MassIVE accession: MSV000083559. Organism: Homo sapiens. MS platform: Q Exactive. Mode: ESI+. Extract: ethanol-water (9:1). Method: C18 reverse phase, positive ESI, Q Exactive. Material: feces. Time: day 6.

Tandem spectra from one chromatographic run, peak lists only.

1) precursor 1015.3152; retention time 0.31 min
**High [> 33 %]** 527.1427
**Mid [8–33 %]** 138.0548,168.0656,204.0869,528.1484
**Low [≤ 8 %]** 75.0445,126.0552,186.0765,245.0501,263.0604,305.0706,365.1037,366.1419,407.1013,511.1637

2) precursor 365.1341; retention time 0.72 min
**High [> 33 %]** 167.0706
**Mid [8–33 %]** 168.0745,365.1374
**Low [≤ 8 %]** 85.0289,122.0966,138.0554,140.0683

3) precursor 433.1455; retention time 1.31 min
**High [> 33 %]** 181.0497
**Mid [8–33 %]** 89.0599,133.0861,140.0683,433.1475
**Low [≤ 8 %]** 70.9515,77.0085,139.1344,146.9823,160.1171,182.0541,214.9890,302.1140,306.3771,355.0898,385.7668,415.1973

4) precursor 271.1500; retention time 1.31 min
**High [> 33 %]** 87.0443,271.1522
**Mid [8–33 %]** 84.9597,131.0706,166.0322,192.9113,208.0427,219.1221,229.0384,247.0490
**Low [≤ 8 %]** 74.0969,81.0702,95.0854,99.0443,140.0161,167.0703,174.9004,179.0335,207.0295,210.9213,211.0605,213.1119,220.9063,226.0535,237.1335,248.9010,253.1555,266.9099

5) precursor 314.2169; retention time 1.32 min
**High [> 33 %]** 149.0600
**Mid [8–33 %]** 87.0443,105.0337
**Low [≤ 8 %]** 85.0286,131.0703,219.1230,237.1336

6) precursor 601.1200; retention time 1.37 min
**High [> 33 %]** 457.1199,475.1322
**Mid [8–33 %]** 239.1786,285.1836,341.1433,359.1536,377.1643,409.1018,427.1098,439.1107,458.1263,555.0889
**Low [≤ 8 %]** 53.9969,58.9766,115.1005,329.1428,524.5945

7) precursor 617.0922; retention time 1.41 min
**High [> 33 %]** 255.1747,327.1034,345.1149,425.0715
**Mid [8–33 %]** 147.1170,213.1634,237.1632,346.1189,368.1315
**Low [≤ 8 %]** 54.0527,198.0316,272.2130,285.1850,307.0189,328.1085,337.3555,357.1148,426.0741,448.0917,449.0921

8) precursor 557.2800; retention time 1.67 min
**High [> 33 %]** 140.0683,557.2779
**Low [≤ 8 %]** 74.0968

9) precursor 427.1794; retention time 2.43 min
**High [> 33 %]** 81.0702,89.0598,93.0699,95.0856,105.0700,107.0856,119.0857,121.1012,131.0855,133.1012,145.1013,147.1169,157.1014,159.1170,165.0911,171.1169,183.1168,197.1328,209.1330,211.1483,213.1636,225.1638,251.1796,265.1946,269.1900,283.2052,311.1998,335.2370

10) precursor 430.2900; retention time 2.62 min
**High [> 33 %]** 76.0396,81.0702,85.0650,93.0701,95.0856,99.0442,105.0700,107.0857,109.0649,109.1014,119.0857,121.1013,123.0805,125.0962,127.0754,131.0857,133.1014,135.1169,145.1013,147.1170,157.1011,159.1171,161.1330,173.1328,209.1329,333.2212,337.2530,412.2856

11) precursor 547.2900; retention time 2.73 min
**High [> 33 %]** 69.0703,81.0701,85.0286,85.0650,89.0600,93.0701,95.0857,99.0443,105.0700,107.0856,109.0649,109.1013,113.0597,119.0855,121.1012,123.0803,123.1168,125.0963,126.0219,130.0499,131.0856,133.1014,145.1011,147.1170,159.1172,161.1324,197.0807,547.2938

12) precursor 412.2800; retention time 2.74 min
**High [> 33 %]** 59.0497,76.0397,81.0702,85.0650,93.0700,95.0857,105.0700,107.0856,109.1013,119.0857,121.1013,123.0805,125.0963,131.0857,133.1012,143.1066,145.1013,147.1170,157.1015,159.1171,161.1328,173.1327,177.1273,199.1484,211.1479,213.1638,253.1952,337.2521

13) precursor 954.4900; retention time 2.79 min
**High [> 33 %]** 331.2269
**Mid [8–33 %]** 253.1951,271.2060,295.2057,313.2158,332.2304,425.2696,426.2729,443.2797,444.2808,523.2368,524.2410
**Low [≤ 8 %]** 81.0703,85.0652,95.0858,126.0221,141.0183,157.1018,159.1171,169.0499,209.1322,229.1597,243.1747,255.1750,255.2116,269.1899,314.2199

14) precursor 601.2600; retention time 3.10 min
**High [> 33 %]** 299.1387
**Mid [8–33 %]** 243.1129,285.1233,300.1420,303.1336
**Low [≤ 8 %]** 81.0702,89.0600,93.0700,95.0856,107.0858,109.1014,125.0962,133.0863,286.1275,287.1387,288.1415,301.1537,304.1367

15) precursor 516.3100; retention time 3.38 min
**High [> 33 %]** 67.0547,69.0703,71.0496,81.0701,89.0599,93.0701,95.0856,97.1014,99.0443,99.0806,105.0700,107.0857,109.1013,119.0858,121.1012,123.0805,125.0963,133.1013,135.1171,143.1072,145.1015,147.1169,149.0962,159.1175,167.1070,183.0998,221.1530,227.1280

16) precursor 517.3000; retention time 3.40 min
**High [> 33 %]** 517.2980
**Mid [8–33 %]** 81.0701,95.0857,99.0442,109.1012,183.1001
**Low [≤ 8 %]** 55.0547,67.0546,69.0703,71.0496,83.0493,93.0701,95.0493,105.0701,107.0857,111.0804,119.0856,121.1012,123.0807,125.0962,126.0218,133.1016,145.1013,149.0598,149.0963,227.1271,397.3095,459.2920

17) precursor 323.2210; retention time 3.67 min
**High [> 33 %]** 57.0705,67.0547,69.0703,81.0702,83.0859,93.0701,95.0857,167.1433,277.2161,278.2137,305.2110,323.2191
**Mid [8–33 %]** 55.0184,55.0548,71.0859,79.0546,85.0651,97.1012,107.0857,109.0651,109.1012,119.0858,135.1167,137.0598,139.1124,207.1381,287.1698,287.1953

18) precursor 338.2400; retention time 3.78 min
**High [> 33 %]** 338.2378
**Mid [8–33 %]** 57.0705,81.0702,93.0701,95.0857,109.1014,121.1014,134.9843,152.9950,203.1067
**Low [≤ 8 %]** 55.0549,67.0547,69.0702,71.0859,83.0858,89.0236,99.0806,107.0856,123.0805,125.0960,133.1013,135.1166,153.1389,167.0860,261.2213,296.2570,303.1962,319.2250

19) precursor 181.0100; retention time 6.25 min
**High [> 33 %]** 116.9720,139.9880
**Mid [8–33 %]** 98.9614,140.9960
**Low [≤ 8 %]** 57.9353,114.9565,117.9808,125.9723,139.0979,140.0818,141.0660,148.9622,164.0821,171.9779

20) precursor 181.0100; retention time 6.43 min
**High [> 33 %]** 116.9720,139.9880
**Mid [8–33 %]** 98.9613,140.9959
**Low [≤ 8 %]** 57.9353,59.0609,97.0762,114.9565,117.9808,125.9723,136.0867,138.1023,139.0867,139.0979,140.0689,140.0820,141.0657,148.9620,164.0817

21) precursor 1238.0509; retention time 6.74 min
**High [> 33 %]** 617.5124,643.5278,644.5311
**Mid [8–33 %]** 618.5147
**Low [≤ 8 %]** 339.2906,361.2726

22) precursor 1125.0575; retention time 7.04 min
**High [> 33 %]** 587.5486,588.5506
**Mid [8–33 %]** 560.5018,561.5038,586.5180
**Low [≤ 8 %]** 450.1842

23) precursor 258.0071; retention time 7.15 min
**High [> 33 %]** 87.9771,104.0084
**Mid [8–33 %]** 80.9481,105.0037,107.0602,147.0143,190.0200
**Low [≤ 8 %]** 90.9768,148.0096,155.9649

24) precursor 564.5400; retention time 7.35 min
**High [> 33 %]** 262.2528,282.2788,310.3098
**Mid [8–33 %]** 263.2564,264.2691,280.2630,281.2944,299.3048,309.3259,327.3365,546.5231
**Low [≤ 8 %]** 67.0547,69.0705,81.0701,82.0655,83.0860,93.0700,94.0652,95.0855,119.0855,121.1015,135.1168,142.9392,250.2531,281.2666,284.2940,310.3443,547.5368

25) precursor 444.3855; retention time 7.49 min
**High [> 33 %]** 444.3841
**Low [≤ 8 %]** 60.0449,64.9779,73.0289,80.0210,88.1121,89.0602,90.9765,105.0532,107.9671,133.8750,223.2710

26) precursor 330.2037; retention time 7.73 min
**High [> 33 %]** 226.8786,244.8889,266.8732,284.8835
**Mid [8–33 %]** 57.9353,124.0871,165.1136,182.8886,204.8728,207.1243,208.8835,222.8839,236.8778,264.8727,265.8751,282.8832
**Low [≤ 8 %]** 148.0870,166.0977,199.8912,208.1272,217.9022,226.8931,240.8940,248.8620,254.8884,283.8858,289.8891,307.8997

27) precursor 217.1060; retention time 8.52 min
**High [> 33 %]** 217.1053
**Mid [8–33 %]** 111.0443,131.0018,149.0126,155.0703,157.0260,167.0231,173.0809,176.9723,177.0076,194.9439
**Low [≤ 8 %]** 83.0494,86.0031,105.0337,128.9512,129.0547,167.9883,183.1247,192.9486,193.9506,195.0189
